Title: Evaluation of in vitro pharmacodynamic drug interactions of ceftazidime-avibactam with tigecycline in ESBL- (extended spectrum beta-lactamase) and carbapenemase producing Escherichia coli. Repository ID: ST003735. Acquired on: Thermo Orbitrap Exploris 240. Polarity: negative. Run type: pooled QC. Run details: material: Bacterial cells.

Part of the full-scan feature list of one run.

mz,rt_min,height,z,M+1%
61.9884,0.02,1.8e6,-,-
155.0019,0.02,8.5e5,-,-
66.0098,0.04,6.2e5,-,-
90.0098,0.04,5.1e5,-,-
131.0365,0.04,4.7e5,-,-
65.9986,0.04,3.9e5,-,-
116.0256,0.04,2.4e5,-,-
104.0256,0.04,2.2e5,-,-
93.0095,0.04,1.8e5,-,-
117.0207,0.04,1.6e5,-,-
94.0047,0.04,1.1e5,-,-
84.0285,0.04,1.1e5,-,-
120.0205,0.04,8.8e4,-,-
89.0146,0.04,8.4e4,-,-
61.0182,0.05,1.9e6,-,-
116.9288,0.09,6.0e5,-,-
136.8634,0.09,2.6e5,-,-
61.9884,0.10,1.9e6,-,-
141.0171,0.13,5.9e5,-,-
154.9427,0.13,3.3e5,-,-
117.0208,0.13,8.9e4,-,-
90.0098,0.14,3.9e5,-,-
61.9884,0.15,2.1e6,-,-
61.0182,0.18,1.9e6,-,-
194.9488,0.18,1.7e5,-,-
117.0208,0.19,1.1e5,-,-
155.0019,0.24,8.7e5,-,-
141.0171,0.24,5.6e5,-,-
61.9884,0.25,2.0e6,-,-
136.8634,0.25,2.9e5,-,-
109.0408,0.28,1.3e6,-,-
91.0302,0.28,1.2e6,-,-
107.0364,0.28,1.0e6,-,-
145.0521,0.28,9.2e5,-,-
124.0517,0.28,7.7e5,1,6
132.0569,0.28,6.7e5,-,-
130.0412,0.28,5.4e5,-,-
120.0568,0.28,4.8e5,-,-
131.0365,0.28,4.8e5,-,-
133.0521,0.28,4.5e5,-,-
118.0412,0.28,4.2e5,-,-
105.0459,0.28,4.0e5,-,-
147.0678,0.28,2.9e5,-,-
148.0518,0.28,2.7e5,-,-
136.0518,0.28,2.6e5,-,-
134.0725,0.28,2.0e5,-,-
144.0569,0.28,1.9e5,-,-
96.0568,0.28,1.9e5,-,-
138.0674,0.28,1.9e5,-,-
146.0725,0.28,1.6e5,-,-
107.0381,0.28,1.3e5,-,-
141.0171,0.29,6.0e5,-,-
61.0181,0.30,1.9e6,-,-
101.0609,0.30,6.6e5,-,-
116.9287,0.30,6.4e5,-,-
136.8633,0.30,2.9e5,-,-
60.0181,0.31,1.1e5,-,-
117.0207,0.32,1.2e5,-,-
65.0147,0.32,1.0e5,-,-
196.9469,0.37,8.5e4,-,-
194.9487,0.39,2.1e5,-,-
254.8391,0.39,1.1e5,-,-
136.8634,0.40,3.1e5,-,-
61.0182,0.41,1.9e6,-,-
121.0296,0.42,8.4e4,-,-
61.0181,0.43,1.9e6,-,-
136.8634,0.45,2.8e5,-,-
109.0408,0.47,1.3e6,-,-
145.0521,0.47,9.2e5,1,5
132.0569,0.47,7.5e5,-,-
130.0412,0.47,6.7e5,1,5
107.0445,0.47,6.6e5,-,-
133.0521,0.47,4.9e5,-,-
120.0568,0.47,4.8e5,-,-
131.0365,0.47,4.8e5,-,-
118.0412,0.47,4.3e5,-,-
105.0460,0.47,3.8e5,-,-
147.0678,0.47,3.1e5,-,-
148.0518,0.47,3.0e5,-,-
150.0675,0.47,2.8e5,-,-
116.0255,0.47,2.7e5,-,-
134.0361,0.47,2.6e5,-,-
144.0569,0.47,2.3e5,-,-
138.0674,0.47,2.2e5,-,-
107.0252,0.47,1.7e5,-,-
96.0568,0.47,1.6e5,-,-
108.0568,0.47,1.5e5,-,-
89.0146,0.47,9.0e4,-,-
90.0098,0.48,3.6e5,-,-
104.0256,0.48,1.8e5,-,-
117.0207,0.48,9.9e4,-,-
155.0019,0.50,7.9e5,-,-
141.0171,0.50,5.8e5,-,-
121.0296,0.53,8.6e4,-,-
61.0181,0.54,1.9e6,-,-
136.8633,0.54,2.6e5,-,-
61.9884,0.57,2.1e6,-,-
155.0019,0.57,8.0e5,-,-
155.0019,0.63,7.9e5,-,-
117.0208,0.63,8.6e4,-,-
109.0408,0.67,1.3e6,-,-
91.0303,0.67,1.0e6,-,-
92.0255,0.67,7.8e5,-,-
124.0518,0.67,7.8e5,-,-
132.0569,0.67,7.6e5,-,-
107.0364,0.67,7.5e5,-,-
145.0522,0.67,6.9e5,-,-
68.0143,0.67,6.5e5,-,-
130.0412,0.67,6.0e5,-,-
67.0302,0.67,5.8e5,-,-
90.0099,0.67,5.7e5,-,-
118.0412,0.67,5.2e5,-,-
120.0569,0.67,5.1e5,-,-
131.0365,0.67,4.5e5,-,-
82.0299,0.67,4.3e5,-,-
133.0521,0.67,4.3e5,-,-
232.7640,0.67,4.2e5,-,-
105.0459,0.67,3.4e5,-,-
65.9986,0.67,3.3e5,-,-
230.7665,0.67,3.3e5,-,-
234.7617,0.67,3.2e5,-,-
147.0678,0.67,3.1e5,-,-
123.0565,0.67,3.0e5,-,-
134.0361,0.67,2.8e5,-,-
110.0361,0.67,2.8e5,-,-
116.0256,0.67,2.6e5,-,-
122.0361,0.67,2.6e5,-,-
95.0252,0.67,2.6e5,-,-
121.0521,0.67,2.5e5,-,-
136.0518,0.67,2.5e5,-,-
150.0675,0.67,2.2e5,-,-
134.0726,0.67,2.0e5,-,-
138.0675,0.67,1.9e5,-,-
144.0569,0.67,1.9e5,-,-
107.0252,0.67,1.8e5,-,-
96.0568,0.67,1.7e5,-,-
146.0726,0.67,1.6e5,-,-
641.0904,0.67,1.5e5,-,-
81.0459,0.67,1.5e5,-,-
108.0568,0.67,1.4e5,-,-
188.0944,0.67,9.5e4,-,-
160.9357,0.67,9.4e4,-,-
121.0409,0.67,9.3e4,-,-
489.2780,0.68,7.4e5,1,31
697.5563,0.68,5.5e5,1,60
581.5266,0.68,5.2e5,1,45
683.5405,0.68,4.1e5,1,48
609.5581,0.68,2.7e5,1,41
205.0734,0.68,1.2e5,-,-
165.0411,0.69,1.7e6,-,-
623.5732,0.69,1.0e6,1,45
567.5110,0.69,8.9e5,1,35
727.5660,0.69,4.1e5,-,-
539.4797,0.69,3.5e5,1,41
471.4424,0.69,3.3e5,-,-
728.5699,0.69,3.2e5,-,-
625.5046,0.69,2.8e5,-,-
701.5302,0.69,2.5e5,1,48
477.4680,0.69,2.3e5,-,-
609.5216,0.69,1.9e5,-,-
726.5586,0.69,1.8e5,-,-
471.4060,0.69,1.6e5,-,-
569.4728,0.69,1.6e5,-,-
555.5360,0.69,1.4e5,-,-
653.5364,0.69,1.4e5,-,-
651.5199,0.69,1.3e5,-,-
598.5166,0.69,1.1e5,-,-
157.1236,0.70,1.6e6,1,12
493.4994,0.70,1.6e6,1,37
449.4368,0.70,1.6e6,1,32
423.4214,0.70,1.5e6,1,33
491.4837,0.70,1.2e6,1,44
465.4680,0.70,1.2e6,1,32
535.5462,0.70,1.1e6,1,37
310.2755,0.70,8.4e5,-,-
507.5148,0.70,8.2e5,1,37
351.3272,0.70,8.0e5,-,-
396.2187,0.70,7.8e5,1,33
366.3384,0.70,7.3e5,-,-
577.5931,0.70,6.0e5,1,45
533.5305,0.70,5.8e5,1,37
66.0098,0.70,5.7e5,-,-
395.3899,0.70,5.4e5,-,-
549.5618,0.70,5.0e5,-,-
443.2479,0.70,4.8e5,1,33
393.3745,0.70,4.8e5,-,-
575.5772,0.70,4.5e5,1,43
396.3490,0.70,4.1e5,-,-
435.4212,0.70,3.5e5,-,-
401.3279,0.70,3.4e5,-,-
421.4057,0.70,3.4e5,-,-
429.3954,0.70,3.4e5,-,-
296.2597,0.70,3.1e5,-,-
412.3803,0.70,3.1e5,-,-
437.4367,0.70,2.8e5,-,-
591.6084,0.70,2.8e5,-,-
351.2334,0.70,2.7e5,-,-
463.4527,0.70,2.6e5,-,-
194.9488,0.70,2.6e5,-,-
443.4110,0.70,2.4e5,-,-
617.6240,0.70,2.4e5,-,-
415.3434,0.70,2.2e5,-,-
487.4372,0.70,2.2e5,-,-
414.3594,0.70,2.1e5,-,-
387.3488,0.70,2.1e5,-,-
571.4974,0.70,2.0e5,-,-
511.4485,0.70,1.9e5,-,-
527.3380,0.70,1.9e5,-,-
426.3598,0.70,1.9e5,-,-
328.2860,0.70,1.8e5,-,-
166.0406,0.70,1.8e5,-,-
91.0222,0.70,1.7e5,-,-
397.2391,0.70,1.7e5,-,-
513.4892,0.70,1.7e5,-,-
165.9061,0.70,1.5e5,-,-
427.4161,0.70,1.4e5,-,-
553.4955,0.70,1.3e5,-,-
505.4992,0.70,1.3e5,-,-
667.5470,0.70,1.2e5,-,-
313.0788,0.71,1.5e6,-,-
353.3430,0.71,1.1e6,1,28
455.3171,0.71,1.1e6,1,34
419.2304,0.71,1.1e6,1,24
194.9060,0.71,1.0e6,-,-
417.3229,0.71,9.3e5,-,-
233.1912,0.71,8.2e5,-,-
389.2915,0.71,7.4e5,-,-
428.3750,0.71,6.5e5,1,28
481.3326,0.71,5.8e5,-,-
163.9085,0.71,5.5e5,-,-
619.6394,0.71,4.6e5,1,35
423.3851,0.71,4.5e5,-,-
437.2410,0.71,4.2e5,-,-
359.3173,0.71,3.5e5,-,-
386.3282,0.71,3.3e5,-,-
443.3748,0.71,2.9e5,-,-
357.3016,0.71,2.8e5,-,-
343.3225,0.71,2.8e5,-,-
410.3281,0.71,2.5e5,-,-
297.0473,0.71,2.4e5,-,-
401.3641,0.71,2.4e5,-,-
442.3906,0.71,2.4e5,-,-
479.4835,0.71,2.2e5,-,-
437.4006,0.71,2.0e5,-,-
385.3329,0.71,2.0e5,-,-
270.2076,0.71,2.0e5,-,-
313.2862,0.71,1.9e5,-,-
441.3955,0.71,1.9e5,-,-
399.3124,0.71,1.7e5,-,-
445.3542,0.71,1.6e5,-,-
501.3224,0.71,1.5e5,-,-
453.3955,0.72,7.8e5,1,28
136.8633,0.72,6.5e5,-,-
134.8663,0.72,6.3e5,-,-
317.1396,0.72,5.5e5,-,-
412.3440,0.72,5.1e5,-,-
372.3126,0.72,4.9e5,-,-
406.2356,0.72,4.8e5,-,-
415.3072,0.72,4.8e5,-,-
465.4317,0.72,3.5e5,-,-
370.2968,0.72,3.3e5,-,-
347.2267,0.72,2.7e5,-,-
507.4785,0.72,2.4e5,-,-
403.3072,0.72,2.3e5,-,-
403.3436,0.72,2.1e5,-,-
320.1618,0.73,6.0e5,-,-
349.2422,0.73,5.9e5,-,-
298.1660,0.73,5.1e5,-,-
381.2476,0.73,4.3e5,-,-
425.3642,0.73,4.2e5,-,-
262.1814,0.73,3.5e5,-,-
623.5977,0.73,3.3e5,-,-
435.3154,0.73,3.2e5,-,-
430.2639,0.73,3.2e5,-,-
246.1502,0.73,2.9e5,-,-
404.2197,0.73,2.5e5,-,-
301.2750,0.73,2.3e5,-,-
387.3124,0.73,2.2e5,-,-
455.3746,0.73,1.9e5,-,-
479.4472,0.73,1.5e5,-,-
457.3538,0.73,1.2e5,-,-
337.2059,0.74,1.9e6,1,20
221.1549,0.74,1.9e6,1,14
658.5164,0.74,1.6e6,1,36
381.2323,0.74,1.5e6,1,25
337.3115,0.74,1.4e6,1,22
353.2160,0.74,1.4e6,-,-
321.2107,0.74,1.4e6,1,17
309.2801,0.74,1.4e6,-,-
700.4361,0.74,9.9e5,-,-
714.4519,0.74,9.1e5,1,45
239.1654,0.74,7.0e5,-,-
361.1878,0.74,6.9e5,-,-
425.2585,0.74,6.8e5,-,-
403.2356,0.74,6.5e5,-,-
408.2146,0.74,6.2e5,-,-
322.1660,0.74,4.6e5,-,-
489.3247,0.74,4.3e5,-,-
295.1664,0.74,4.1e5,-,-
421.2998,0.74,3.8e5,-,-
417.2510,0.74,3.7e5,-,-
154.0636,0.74,2.7e5,-,-
387.2760,0.74,2.5e5,-,-
459.3700,0.74,2.0e5,-,-
223.0285,0.75,1.9e6,-,-
379.2527,0.75,1.9e6,-,-
410.2223,0.75,1.2e6,1,26
402.2327,0.75,1.1e6,-,-
254.1400,0.75,9.4e5,-,-
134.8948,0.75,9.2e5,-,-
167.1443,0.75,7.9e5,-,-
656.5004,0.75,7.3e5,-,-
567.5357,0.75,6.8e5,-,-
240.0594,0.75,6.5e5,-,-
565.5200,0.75,6.0e5,-,-
310.2834,0.75,4.9e5,-,-
70.8166,0.75,4.7e5,-,-
379.3588,0.75,4.6e5,-,-
329.2699,0.75,4.4e5,-,-
388.2247,0.75,4.3e5,-,-
393.2684,0.75,4.2e5,-,-
247.1704,0.75,4.1e5,-,-
224.0281,0.75,3.2e5,-,-
303.2331,0.75,2.9e5,-,-
359.2809,0.75,2.9e5,-,-
303.2540,0.75,2.6e5,-,-
630.4849,0.76,1.9e6,1,42
353.2009,0.76,1.9e6,1,14
118.9043,0.76,1.9e6,-,-
116.9072,0.76,1.8e6,-,-
191.1079,0.76,7.6e5,-,-
377.2372,0.76,7.0e5,-,-
381.3379,0.76,6.7e5,-,-
640.3998,0.76,6.3e5,-,-
225.1497,0.76,6.3e5,-,-
317.2699,0.76,3.8e5,-,-
331.2128,0.76,3.2e5,-,-
397.3330,0.76,3.0e5,-,-
194.0824,0.76,2.9e5,-,-
417.2115,0.76,2.5e5,-,-
668.4304,0.76,2.4e5,-,-
523.4736,0.76,2.4e5,-,-
389.2551,0.76,2.4e5,-,-
539.5046,0.77,1.3e6,1,49
249.1498,0.77,1.2e6,-,-
686.4201,0.77,7.3e5,-,-
403.2496,0.77,7.3e5,-,-
461.2942,0.77,5.8e5,-,-
199.1340,0.77,4.8e5,-,-
349.2058,0.77,4.7e5,-,-
469.2842,0.77,4.5e5,-,-
301.2385,0.77,4.4e5,-,-
342.1995,0.77,4.4e5,-,-
408.2064,0.77,3.9e5,-,-
355.3223,0.77,3.8e5,-,-
333.2649,0.77,3.2e5,-,-
259.2279,0.77,2.9e5,-,-
136.8920,0.77,1.9e5,-,-
351.2214,0.78,1.6e6,-,-
511.4734,0.78,1.4e6,1,29
537.4887,0.78,9.9e5,-,-
301.2174,0.78,9.4e5,-,-
397.2271,0.78,8.1e5,-,-
137.0246,0.78,7.1e5,-,-
337.1845,0.78,7.1e5,-,-
63.8088,0.78,6.6e5,-,-
120.9013,0.78,5.8e5,-,-
509.4578,0.78,5.0e5,-,-
299.2017,0.78,4.7e5,-,-
441.2526,0.78,4.3e5,-,-
341.3064,0.78,4.3e5,-,-
195.0776,0.78,3.9e5,-,-
365.2372,0.78,3.7e5,-,-
666.4484,0.78,3.3e5,-,-
63.8084,0.78,3.2e5,-,-
657.5036,0.78,2.2e5,-,-
321.2275,0.78,2.0e5,-,-
353.3066,0.79,8.4e5,-,-
323.1687,0.79,5.8e5,-,-
301.1660,0.79,5.8e5,-,-
169.0871,0.79,5.7e5,-,-
275.2228,0.79,5.1e5,-,-
628.4692,0.79,4.4e5,-,-
345.2287,0.79,3.9e5,-,-
325.2749,0.79,3.9e5,-,-
197.1184,0.79,3.6e5,-,-
329.2336,0.79,3.0e5,-,-
180.9570,0.79,3.0e5,-,-
347.2082,0.79,2.8e5,-,-
317.1971,0.79,2.7e5,-,-
74.0329,0.79,2.6e5,-,-
353.1796,0.79,2.5e5,-,-
273.2074,0.79,2.5e5,-,-
333.2286,0.79,2.3e5,-,-
341.2702,0.79,2.3e5,-,-
251.2018,0.80,5.7e5,-,-
787.5486,0.80,5.1e5,-,-
652.4358,0.80,3.9e5,-,-
313.2750,0.80,3.0e5,-,-
327.2907,0.80,2.4e5,-,-
